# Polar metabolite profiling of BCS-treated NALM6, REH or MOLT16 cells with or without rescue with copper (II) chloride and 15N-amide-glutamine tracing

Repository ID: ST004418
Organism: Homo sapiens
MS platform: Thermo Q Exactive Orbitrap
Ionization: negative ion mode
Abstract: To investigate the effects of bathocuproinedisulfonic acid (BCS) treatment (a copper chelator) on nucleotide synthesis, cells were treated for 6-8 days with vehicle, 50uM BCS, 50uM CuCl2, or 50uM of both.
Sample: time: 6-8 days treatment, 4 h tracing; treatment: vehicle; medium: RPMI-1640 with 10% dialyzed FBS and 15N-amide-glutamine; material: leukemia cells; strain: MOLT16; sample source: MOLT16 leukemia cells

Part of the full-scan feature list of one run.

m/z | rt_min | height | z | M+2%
302.015 | 5.03 | 1.7e6 | - | -
275.013 | 5.03 | 1.1e6 | - | -
416.948 | 5.03 | 9.8e5 | - | -
259.967 | 5.06 | 2.0e6 | - | -
261.990 | 5.10 | 1.8e6 | - | -
258.030 | 5.10 | 1.7e6 | - | -
139.025 | 5.13 | 2.8e6 | - | -
154.995 | 5.13 | 2.6e6 | - | -
364.992 | 5.13 | 1.7e6 | - | -
78.906 | 5.13 | 1.6e6 | - | -
259.998 | 5.13 | 1.5e6 | - | -
154.997 | 5.15 | 2.7e6 | - | -
307.001 | 5.15 | 2.4e6 | - | -
395.758 | 5.15 | 1.4e6 | - | -
260.093 | 5.17 | 1.3e6 | - | -
153.990 | 5.18 | 2.6e6 | - | -
229.975 | 5.18 | 2.3e6 | - | -
306.843 | 5.18 | 2.3e6 | - | -
236.969 | 5.18 | 1.8e6 | - | -
88.107 | 5.20 | 2.6e6 | - | -
230.996 | 5.20 | 2.0e6 | - | -
259.873 | 5.20 | 1.7e6 | - | -
305.979 | 5.22 | 2.8e6 | - | -
247.978 | 5.22 | 2.2e6 | - | -
395.022 | 5.22 | 1.8e6 | - | -
259.967 | 5.22 | 1.2e6 | - | -
228.009 | 5.25 | 2.8e6 | - | -
126.970 | 5.27 | 2.8e6 | - | -
259.870 | 5.27 | 1.8e6 | - | -
286.972 | 5.27 | 1.7e6 | - | -
307.128 | 5.30 | 2.4e6 | - | -
395.946 | 5.32 | 1.7e6 | - | -
261.223 | 5.32 | 1.2e6 | - | -
258.187 | 5.32 | 7.7e5 | - | -
139.031 | 5.32 | 2.5e6 | - | -
310.978 | 5.32 | 1.9e6 | - | -
201.997 | 5.32 | 1.7e6 | - | -
189.980 | 5.32 | 1.6e6 | - | -
82.996 | 5.35 | 2.3e6 | - | -
76.748 | 5.35 | 1.7e6 | - | -
139.025 | 5.37 | 2.9e6 | - | -
108.005 | 5.37 | 1.6e6 | - | -
241.975 | 5.39 | 2.3e6 | - | -
233.978 | 5.39 | 2.3e6 | - | -
229.975 | 5.39 | 2.1e6 | - | -
246.986 | 5.42 | 2.0e6 | - | -
263.972 | 5.42 | 1.7e6 | - | -
395.015 | 5.44 | 2.7e6 | - | -
173.027 | 5.44 | 2.5e6 | - | -
227.011 | 5.44 | 1.4e6 | - | -
258.187 | 5.46 | 7.8e5 | - | -
140.992 | 5.47 | 2.4e6 | - | -
78.906 | 5.47 | 2.1e6 | - | -
255.237 | 5.48 | 7.9e5 | - | -
321.985 | 5.49 | 2.6e6 | - | -
259.967 | 5.49 | 1.9e6 | - | -
176.985 | 5.51 | 2.3e6 | - | -
82.996 | 5.51 | 2.1e6 | - | -
151.995 | 5.54 | 1.5e6 | - | -
302.015 | 5.54 | 9.6e5 | - | -
395.941 | 5.58 | 2.8e6 | - | -
258.012 | 5.59 | 2.7e6 | - | -
138.944 | 5.59 | 2.5e6 | - | -
286.972 | 5.59 | 2.2e6 | - | -
258.874 | 5.59 | 1.9e6 | - | -
108.004 | 5.59 | 1.9e6 | - | -
395.946 | 5.61 | 2.1e6 | - | -
189.980 | 5.63 | 2.5e6 | - | -
310.978 | 5.63 | 1.9e6 | - | -
261.223 | 5.65 | 1.1e6 | - | -
200.984 | 5.66 | 2.4e6 | - | -
178.993 | 5.66 | 2.3e6 | - | -
200.014 | 5.66 | 2.2e6 | - | -
140.992 | 5.66 | 2.0e6 | - | -
307.132 | 5.66 | 1.7e6 | - | -
198.987 | 5.66 | 1.6e6 | - | -
76.748 | 5.66 | 1.6e6 | - | -
259.868 | 5.66 | 1.3e6 | - | -
231.996 | 5.66 | 1.2e6 | - | -
263.972 | 5.66 | 1.2e6 | - | -
259.003 | 5.68 | 1.5e6 | - | -
243.985 | 5.71 | 2.6e6 | - | -
173.008 | 5.71 | 2.5e6 | - | -
228.009 | 5.73 | 2.9e6 | - | -
257.952 | 5.75 | 2.9e6 | - | -
306.962 | 5.75 | 2.3e6 | - | -
246.985 | 5.75 | 2.1e6 | - | -
257.933 | 5.75 | 1.9e6 | - | -
233.978 | 5.75 | 1.8e6 | - | -
261.223 | 5.77 | 1.0e6 | - | -
395.015 | 5.78 | 2.3e6 | - | -
154.998 | 5.78 | 1.9e6 | - | -
259.867 | 5.78 | 1.3e6 | - | -
108.005 | 5.80 | 1.7e6 | - | -
197.007 | 5.80 | 1.6e6 | - | -
258.012 | 5.83 | 2.7e6 | - | -
215.988 | 5.83 | 2.6e6 | - | -
413.085 | 5.83 | 1.8e6 | - | -
307.126 | 5.83 | 1.5e6 | - | -
257.939 | 5.83 | 1.5e6 | - | -
247.978 | 5.83 | 1.5e6 | - | -
236.969 | 5.83 | 8.1e5 | - | -
230.080 | 5.83 | 8.0e5 | - | -
302.015 | 5.83 | 7.8e5 | - | -
394.764 | 5.85 | 2.5e6 | - | -
274.001 | 5.85 | 2.3e6 | - | -
261.990 | 5.85 | 1.3e6 | - | -
299.034 | 5.85 | 1.2e6 | - | -
178.993 | 5.88 | 2.7e6 | - | -
277.991 | 5.88 | 2.5e6 | - | -
259.967 | 5.88 | 1.2e6 | - | -
259.964 | 5.88 | 1.1e6 | - | -
306.840 | 5.88 | 1.0e6 | - | -
310.978 | 5.88 | 9.9e5 | - | -
246.006 | 5.88 | 7.3e5 | - | -
261.974 | 5.90 | 2.4e6 | - | -
283.264 | 5.90 | 6.5e5 | - | -
137.106 | 5.92 | 2.6e6 | - | -
395.180 | 5.92 | 2.3e6 | - | -
140.992 | 5.92 | 1.5e6 | - | -
151.995 | 5.92 | 1.1e6 | - | -
270.043 | 5.92 | 9.6e5 | - | -
306.845 | 5.92 | 9.3e5 | - | -
395.941 | 5.94 | 1.3e6 | - | -
260.002 | 5.94 | 4.4e5 | - | -
395.168 | 5.95 | 2.9e6 | - | -
379.979 | 5.95 | 1.1e6 | - | -
138.944 | 5.95 | 1.0e6 | - | -
258.028 | 5.95 | 9.8e5 | - | -
257.948 | 5.95 | 8.2e5 | - | -
260.093 | 5.95 | 8.1e5 | - | -
76.748 | 5.95 | 7.8e5 | - | -
395.023 | 5.97 | 7.1e5 | - | -
87.997 | 5.97 | 1.8e6 | - | -
306.971 | 5.97 | 1.7e6 | - | -
82.996 | 5.97 | 9.0e5 | - | -
138.970 | 5.97 | 8.0e5 | - | -
198.015 | 6.00 | 2.8e6 | - | -
262.983 | 6.00 | 2.3e6 | - | -
416.948 | 6.00 | 2.0e6 | - | -
108.005 | 6.00 | 1.5e6 | - | -
258.999 | 6.00 | 1.4e6 | - | -
153.947 | 6.00 | 8.6e5 | - | -
247.978 | 6.00 | 7.8e5 | - | -
294.994 | 6.00 | 7.3e5 | - | -
593.983 | 6.02 | 6.3e5 | - | -
394.923 | 6.02 | 1.9e6 | - | -
154.997 | 6.02 | 1.9e6 | - | -
243.991 | 6.02 | 1.2e6 | - | -
378.970 | 6.02 | 7.8e5 | - | -
395.051 | 6.02 | 7.6e5 | - | -
367.007 | 6.04 | 1.8e6 | - | -
126.988 | 6.04 | 1.2e6 | - | -
147.016 | 6.04 | 7.5e5 | - | -
396.176 | 6.04 | 6.6e5 | - | -
87.997 | 6.07 | 2.0e6 | - | -
123.017 | 6.07 | 1.8e6 | - | -
168.047 | 6.07 | 1.3e6 | - | -
108.005 | 6.07 | 1.2e6 | - | -
306.843 | 6.07 | 8.9e5 | - | -
257.944 | 6.07 | 8.1e5 | - | -
126.970 | 6.07 | 7.7e5 | - | -
395.179 | 6.09 | 2.9e6 | - | -
88.107 | 6.09 | 8.6e5 | - | -
307.131 | 6.09 | 7.6e5 | - | -
139.031 | 6.09 | 6.9e5 | - | -
236.969 | 6.09 | 6.7e5 | - | -
307.004 | 6.12 | 1.8e6 | - | -
257.956 | 6.12 | 1.6e6 | - | -
233.978 | 6.12 | 1.0e6 | - | -
176.985 | 6.12 | 8.1e5 | - | -
307.126 | 6.12 | 6.4e5 | - | -
258.012 | 6.12 | 5.7e5 | - | -
395.758 | 6.14 | 4.8e5 | - | -
106.997 | 6.14 | 2.3e6 | - | -
182.996 | 6.14 | 1.2e6 | - | -
395.015 | 6.14 | 9.5e5 | - | -
428.933 | 6.16 | 8.1e5 | - | -
594.979 | 6.17 | 2.4e6 | - | -
395.168 | 6.17 | 2.0e6 | - | -
145.016 | 6.17 | 1.5e6 | - | -
197.978 | 6.17 | 1.4e6 | - | -
154.998 | 6.17 | 1.3e6 | - | -
227.012 | 6.17 | 6.6e5 | - | -
395.175 | 6.19 | 2.9e6 | - | -
259.971 | 6.19 | 1.6e6 | - | -
230.009 | 6.19 | 9.0e5 | - | -
283.264 | 6.19 | 7.3e5 | - | -
152.986 | 6.21 | 1.4e6 | - | -
154.983 | 6.21 | 6.7e5 | - | -
394.763 | 6.23 | 2.0e6 | - | -
257.876 | 6.23 | 2.0e6 | - | -
584.977 | 6.23 | 3.7e5 | - | -
258.978 | 6.24 | 2.7e6 | - | -
277.991 | 6.24 | 1.6e6 | - | -
87.997 | 6.24 | 1.5e6 | - | -
165.998 | 6.24 | 6.8e5 | - | -
217.983 | 6.24 | 5.8e5 | - | -
154.016 | 6.24 | 5.4e5 | - | -
373.022 | 6.24 | 4.2e5 | - | -
392.037 | 6.26 | 6.8e5 | - | -
394.923 | 6.26 | 1.7e6 | - | -
128.037 | 6.26 | 8.7e5 | - | -
167.989 | 6.26 | 8.1e5 | - | -
88.107 | 6.26 | 7.3e5 | - | -
395.030 | 6.26 | 5.6e5 | - | -
595.983 | 6.26 | 5.4e5 | - | -
241.975 | 6.26 | 5.4e5 | - | -
396.175 | 6.26 | 4.8e5 | - | -
122.026 | 6.26 | 4.3e5 | - | -
303.984 | 6.26 | 4.3e5 | - | -
257.873 | 6.29 | 2.3e6 | - | -
85.030 | 6.29 | 2.2e6 | - | -
395.179 | 6.29 | 2.0e6 | - | -
258.095 | 6.29 | 2.0e6 | - | -
347.026 | 6.29 | 1.2e6 | - | -
381.989 | 6.29 | 5.1e5 | - | -
394.752 | 6.31 | 2.4e6 | - | -
145.016 | 6.31 | 2.3e6 | - | -
258.978 | 6.31 | 1.6e6 | - | -
390.038 | 6.31 | 1.4e6 | - | -
188.985 | 6.31 | 7.4e5 | - | -
76.748 | 6.31 | 5.0e5 | - | -
394.760 | 6.33 | 2.7e6 | - | -
307.004 | 6.33 | 1.2e6 | - | -
102.020 | 6.34 | 2.2e6 | - | -
87.009 | 6.34 | 1.1e6 | - | -
394.915 | 6.34 | 8.1e5 | - | -
372.958 | 6.34 | 5.8e5 | - | -
168.047 | 6.34 | 5.8e5 | - | -
306.843 | 6.34 | 5.5e5 | - | -
245.972 | 6.34 | 5.4e5 | - | -
309.993 | 6.34 | 5.2e5 | - | -
139.007 | 6.34 | 4.9e5 | - | -
413.085 | 6.34 | 3.9e5 | - | -
310.978 | 6.34 | 3.8e5 | - | -
428.932 | 6.35 | 4.1e5 | - | -
277.944 | 6.36 | 2.0e6 | - | -
130.024 | 6.36 | 1.1e6 | - | -
175.026 | 6.36 | 6.6e5 | - | -
394.892 | 6.36 | 3.7e5 | - | -
139.031 | 6.36 | 3.4e5 | - | -
261.966 | 6.38 | 3.0e5 | - | -
154.997 | 6.38 | 6.4e5 | - | -
228.997 | 6.38 | 5.1e5 | - | -
124.988 | 6.38 | 4.5e5 | - | -
426.955 | 6.38 | 3.9e5 | - | -
148.045 | 6.38 | 3.0e5 | - | -
259.871 | 6.38 | 2.5e5 | - | -
307.129 | 6.40 | 4.6e5 | - | -
71.014 | 6.41 | 1.0e6 | - | -
197.482 | 6.41 | 8.5e5 | - | -
270.043 | 6.41 | 7.3e5 | - | -
243.985 | 6.41 | 6.4e5 | - | -
588.991 | 6.41 | 6.2e5 | - | -
137.106 | 6.41 | 5.9e5 | - | -
203.084 | 6.41 | 3.0e5 | - | -
394.752 | 6.43 | 2.1e6 | 1 | -
257.870 | 6.43 | 1.4e6 | - | -
83.014 | 6.43 | 1.2e6 | - | -
273.006 | 6.43 | 5.8e5 | - | -
182.996 | 6.43 | 5.5e5 | - | -
183.001 | 6.43 | 5.3e5 | - | -
246.985 | 6.43 | 3.4e5 | - | -
351.012 | 6.46 | 1.5e6 | - | -
383.047 | 6.46 | 6.5e5 | - | -
761.967 | 6.46 | 5.9e5 | - | -
197.978 | 6.46 | 5.7e5 | - | -
352.981 | 6.46 | 4.5e5 | - | -
226.997 | 6.46 | 3.8e5 | - | -
288.975 | 6.46 | 2.8e5 | - | -
153.994 | 6.48 | 2.3e6 | - | -
87.997 | 6.48 | 1.2e6 | - | -
587.996 | 6.48 | 8.5e5 | - | -
167.989 | 6.48 | 4.8e5 | - | -
157.125 | 6.48 | 4.3e5 | - | -
378.970 | 6.48 | 4.2e5 | - | -
84.332 | 6.48 | 3.4e5 | - | -
321.985 | 6.48 | 3.2e5 | - | -
408.047 | 6.50 | 7.3e5 | - | -
363.038 | 6.50 | 3.6e5 | - | -
306.840 | 6.50 | 3.3e5 | - | -
152.986 | 6.50 | 1.0e6 | - | -
262.983 | 6.50 | 3.3e5 | - | -
257.964 | 6.53 | 1.0e6 | - | -
394.765 | 6.53 | 8.7e5 | - | -
372.958 | 6.53 | 4.4e5 | - | -
233.977 | 6.53 | 4.2e5 | - | -
310.978 | 6.53 | 3.1e5 | - | -
98.994 | 6.53 | 2.5e5 | - | -
795.937 | 6.55 | 7.1e5 | - | -
139.025 | 6.55 | 7.0e5 | - | -
153.990 | 6.55 | 5.4e5 | - | -
200.999 | 6.55 | 5.1e5 | - | -
214.996 | 6.55 | 4.4e5 | - | -
187.023 | 6.55 | 3.9e5 | - | -
257.873 | 6.58 | 9.5e5 | - | -
258.095 | 6.58 | 7.2e5 | - | -
537.011 | 6.58 | 3.2e5 | - | -
306.845 | 6.58 | 3.1e5 | - | -
124.989 | 6.58 | 2.8e5 | - | -
394.758 | 6.60 | 1.8e6 | 1 | -
256.237 | 6.60 | 2.1e5 | - | -
152.986 | 6.60 | 9.7e5 | - | -
306.962 | 6.60 | 5.1e5 | - | -
319.003 | 6.60 | 5.0e5 | - | -
88.107 | 6.60 | 4.9e5 | - | -
108.005 | 6.60 | 4.4e5 | - | -
776.960 | 6.60 | 3.9e5 | - | -
232.986 | 6.60 | 2.3e5 | - | -
153.948 | 6.60 | 2.1e5 | - | -
395.167 | 6.62 | 1.1e6 | - | -
813.923 | 6.63 | 1.3e6 | 1 | -
336.021 | 6.63 | 6.6e5 | - | -
584.977 | 6.63 | 6.4e5 | - | -
199.023 | 6.63 | 4.2e5 | - | -
153.990 | 6.63 | 4.2e5 | - | -
294.994 | 6.63 | 3.0e5 | - | -
156.997 | 6.63 | 2.7e5 | - | -
373.022 | 6.63 | 2.6e5 | - | -
307.126 | 6.63 | 2.4e5 | - | -
229.994 | 6.63 | 2.2e5 | - | -
106.997 | 6.65 | 8.7e5 | - | -
84.332 | 6.65 | 4.4e5 | - | -
230.010 | 6.65 | 3.9e5 | - | -
395.054 | 6.65 | 3.1e5 | - | -
76.748 | 6.65 | 2.2e5 | - | -
596.979 | 6.65 | 2.0e5 | - | -
395.015 | 6.67 | 4.5e5 | - | -
588.993 | 6.67 | 2.1e5 | - | -
175.026 | 6.67 | 1.9e6 | - | -
245.972 | 6.67 | 1.8e6 | - | -
625.950 | 6.67 | 1.7e6 | 1 | -
394.756 | 6.67 | 1.6e6 | - | -
395.170 | 6.67 | 1.6e6 | 1 | -
154.964 | 6.67 | 9.4e5 | - | -
184.962 | 6.67 | 8.3e5 | - | -
395.995 | 6.67 | 8.3e5 | - | -
363.038 | 6.67 | 7.7e5 | - | -
258.089 | 6.67 | 7.3e5 | - | -
229.978 | 6.67 | 6.7e5 | - | -
306.968 | 6.67 | 6.4e5 | - | -
408.047 | 6.67 | 6.3e5 | - | -
200.999 | 6.67 | 6.2e5 | - | -
178.993 | 6.67 | 4.9e5 | - | -
390.050 | 6.67 | 4.7e5 | - | -
834.903 | 6.67 | 4.3e5 | - | -
83.025 | 6.67 | 4.2e5 | - | -
154.997 | 6.67 | 4.2e5 | - | -
108.005 | 6.67 | 3.9e5 | - | -
381.990 | 6.67 | 3.2e5 | - | -
426.955 | 6.67 | 2.8e5 | - | -
139.007 | 6.67 | 2.7e5 | - | -
134.009 | 6.67 | 2.5e5 | - | -
234.034 | 6.67 | 2.4e5 | - | -
161.037 | 6.70 | 2.1e5 | - | -
271.035 | 6.70 | 1.9e5 | - | -
276.010 | 6.70 | 1.8e5 | - | -
627.948 | 6.72 | 1.3e5 | - | -
99.009 | 6.72 | 2.2e6 | - | -
122.026 | 6.72 | 3.0e5 | - | -
261.011 | 6.72 | 2.6e5 | - | -
88.004 | 6.72 | 2.5e5 | - | -
288.918 | 6.72 | 2.1e5 | - | -
343.968 | 6.72 | 1.4e5 | - | -
472.944 | 6.74 | 2.8e5 | - | -
352.016 | 6.74 | 2.8e5 | - | -
102.020 | 6.75 | 7.7e5 | - | -
198.987 | 6.75 | 1.9e5 | - | -
410.047 | 6.75 | 1.7e5 | - | -
399.960 | 6.75 | 1.6e5 | - | -
191.040 | 6.75 | 1.5e5 | - | -
395.176 | 6.77 | 8.2e5 | - | -
84.333 | 6.77 | 4.9e5 | - | -
418.944 | 6.77 | 1.4e5 | - | -
436.046 | 6.80 | 3.7e5 | - | -
410.961 | 6.80 | 2.4e5 | - | -
247.012 | 6.80 | 1.6e5 | - | -
88.988 | 6.80 | 1.6e5 | - | -
295.885 | 6.80 | 1.4e5 | - | -
277.009 | 6.82 | 1.1e6 | - | -
277.019 | 6.82 | 2.9e5 | - | -
608.975 | 6.82 | 2.6e5 | - | -
458.904 | 6.82 | 2.4e5 | - | -
762.966 | 6.82 | 2.3e5 | - | -
368.010 | 6.82 | 2.1e5 | - | -
183.014 | 6.82 | 1.5e5 | - | -
170.021 | 6.85 | 1.9e5 | - | -
427.940 | 6.85 | 1.9e5 | - | -
165.998 | 6.85 | 1.8e5 | - | -
815.921 | 6.85 | 1.6e5 | - | -
124.990 | 6.85 | 1.6e5 | - | -
99.009 | 6.87 | 1.7e6 | - | -
394.762 | 6.87 | 5.9e5 | - | -
362.970 | 6.87 | 1.5e5 | - | -
246.025 | 6.90 | 5.0e5 | - | -
395.169 | 6.90 | 4.4e5 | 1 | -
781.951 | 6.90 | 2.5e5 | - | -
585.981 | 6.90 | 1.6e5 | - | -
183.001 | 6.90 | 1.4e5 | - | -
